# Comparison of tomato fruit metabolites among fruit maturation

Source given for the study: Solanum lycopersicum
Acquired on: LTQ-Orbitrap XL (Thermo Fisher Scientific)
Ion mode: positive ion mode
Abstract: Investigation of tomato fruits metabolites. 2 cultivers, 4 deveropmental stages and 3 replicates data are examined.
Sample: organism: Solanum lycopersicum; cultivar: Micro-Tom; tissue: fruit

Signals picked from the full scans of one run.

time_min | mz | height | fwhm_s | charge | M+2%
20.38 | 472.746 | 1.1e5 | 11 | 2 | -
20.38 | 473.754 | 7.0e4 | 9 | 2 | -
20.38 | 430.858 | 6.1e4 | 13 | 3 | -
20.38 | 646.778 | 5.7e4 | 11 | 2 | -
20.38 | 327.422 | 5.2e4 | 14 | - | -
20.38 | 653.821 | 5.1e4 | 8 | - | -
20.38 | 653.777 | 4.9e4 | 19 | 2 | -
20.38 | 406.725 | 4.7e4 | 11 | - | -
20.38 | 846.063 | 4.2e4 | 6 | 3 | -
20.38 | 277.092 | 4.2e4 | 13 | - | -
20.38 | 668.786 | 3.9e4 | 11 | 2 | -
20.40 | 327.431 | 5.3e4 | 6 | - | -
20.40 | 647.197 | 4.1e4 | 6 | - | -
20.40 | 619.260 | 4.1e4 | 8 | - | -
20.43 | 592.384 | 3.3e5 | 11 | 1 | -
20.43 | 563.294 | 3.1e5 | 11 | 2 | -
20.43 | 451.123 | 1.2e5 | 11 | 1 | -
20.43 | 490.353 | 8.1e4 | 11 | - | -
20.43 | 1284.608 | 6.2e4 | 8 | 2 | -
20.43 | 857.744 | 3.9e4 | 11 | - | -
20.45 | 533.283 | 2.8e5 | 11 | 2 | -
20.45 | 828.438 | 2.1e5 | 14 | 1 | -
20.45 | 650.812 | 1.6e5 | 8 | - | -
20.45 | 430.332 | 7.6e4 | 10 | - | -
20.45 | 685.794 | 4.5e4 | 7 | - | -
20.48 | 651.310 | 2.2e5 | 14 | 2 | -
20.48 | 446.859 | 1.4e5 | 10 | 3 | -
20.48 | 677.268 | 1.3e5 | 8 | 2 | -
20.48 | 672.794 | 9.4e4 | 11 | 2 | -
20.48 | 452.183 | 8.5e4 | 10 | 3 | -
20.48 | 388.175 | 8.2e4 | 11 | - | -
20.48 | 1301.119 | 8.0e4 | 7 | - | -
20.48 | 661.803 | 7.8e4 | 8 | 2 | -
20.48 | 873.089 | 6.9e4 | 7 | 3 | -
20.48 | 649.219 | 5.1e4 | 7 | - | -
20.48 | 692.788 | 5.0e4 | 7 | - | -
20.48 | 666.385 | 5.0e4 | 13 | - | -
20.48 | 441.534 | 4.3e4 | 8 | - | -
20.48 | 662.791 | 4.2e4 | 7 | - | -
20.51 | 568.239 | 2.8e5 | 9 | 1 | -
20.51 | 685.197 | 2.1e5 | 8 | 1 | -
20.51 | 209.117 | 1.5e5 | 11 | - | -
20.51 | 731.328 | 8.9e4 | 8 | - | -
20.51 | 551.212 | 7.4e4 | 8 | - | -
20.51 | 839.335 | 6.2e4 | 9 | - | -
20.51 | 343.102 | 3.8e4 | 8 | - | -
20.54 | 841.351 | 8.2e4 | 11 | 1 | -
20.54 | 752.294 | 4.9e4 | 8 | 2 | -
20.56 | 671.268 | 2.6e5 | 7 | 2 | -
20.56 | 863.415 | 9.8e4 | 5 | - | -
20.56 | 869.089 | 8.0e4 | 6 | 3 | -
20.56 | 863.748 | 7.4e4 | 5 | - | -
20.56 | 290.142 | 7.4e4 | 12 | - | -
20.56 | 1294.617 | 7.0e4 | 5 | - | -
20.56 | 496.877 | 5.6e4 | 8 | - | -
20.59 | 666.794 | 2.4e5 | 6 | 2 | -
20.59 | 482.759 | 2.4e5 | 7 | 2 | -
20.59 | 416.738 | 2.0e5 | 8 | - | -
20.59 | 497.765 | 1.8e5 | 8 | 2 | -
20.59 | 448.183 | 1.8e5 | 6 | 3 | -
20.59 | 442.859 | 1.8e5 | 9 | 3 | -
20.59 | 650.047 | 1.7e5 | 7 | - | -
20.59 | 655.803 | 1.7e5 | 7 | 2 | -
20.59 | 578.791 | 1.7e5 | 9 | 2 | -
20.59 | 865.089 | 1.4e5 | 6 | 3 | -
20.59 | 686.788 | 1.3e5 | 8 | 2 | -
20.59 | 918.506 | 1.1e5 | 12 | 1 | -
20.59 | 1126.565 | 8.9e4 | 8 | - | -
20.59 | 679.794 | 8.0e4 | 12 | - | -
20.59 | 663.790 | 6.7e4 | 6 | 2 | -
20.59 | 1284.584 | 4.6e4 | 11 | - | -
20.61 | 871.382 | 2.1e5 | 6 | - | -
20.61 | 859.086 | 2.0e5 | 7 | 3 | -
20.61 | 874.734 | 1.7e5 | 6 | 3 | -
20.61 | 1291.626 | 1.7e5 | 10 | - | -
20.61 | 871.717 | 1.5e5 | 7 | 3 | -
20.61 | 650.298 | 1.2e5 | 8 | - | -
20.61 | 577.600 | 1.2e5 | 17 | - | -
20.61 | 861.396 | 1.2e5 | 7 | 3 | -
20.61 | 1286.113 | 9.1e4 | 6 | 1 | -
20.61 | 1052.040 | 7.7e4 | 6 | - | -
20.61 | 577.508 | 6.5e4 | 6 | - | -
20.61 | 1361.640 | 5.2e4 | 8 | - | -
20.61 | 1156.574 | 5.0e4 | 6 | - | -
20.63 | 1138.564 | 2.5e5 | 22 | 1 | 31
20.63 | 1276.944 | 2.5e5 | 8 | - | -
20.63 | 1277.280 | 2.4e5 | 6 | - | -
20.63 | 142.235 | 2.3e5 | 7 | - | -
20.63 | 644.299 | 1.9e5 | 18 | - | -
20.63 | 1277.615 | 1.6e5 | 8 | - | -
20.63 | 327.414 | 1.3e5 | 7 | - | -
20.63 | 297.106 | 1.3e5 | 24 | - | -
20.63 | 814.396 | 1.0e5 | 17 | - | -
20.63 | 577.673 | 1.0e5 | 7 | - | -
20.63 | 295.108 | 9.7e4 | 25 | - | -
20.63 | 295.095 | 9.2e4 | 22 | - | -
20.63 | 900.495 | 8.4e4 | 8 | 1 | -
20.63 | 577.661 | 7.8e4 | 20 | - | -
20.63 | 1278.096 | 6.2e4 | 8 | 2 | -
20.63 | 307.990 | 5.9e4 | 13 | - | -
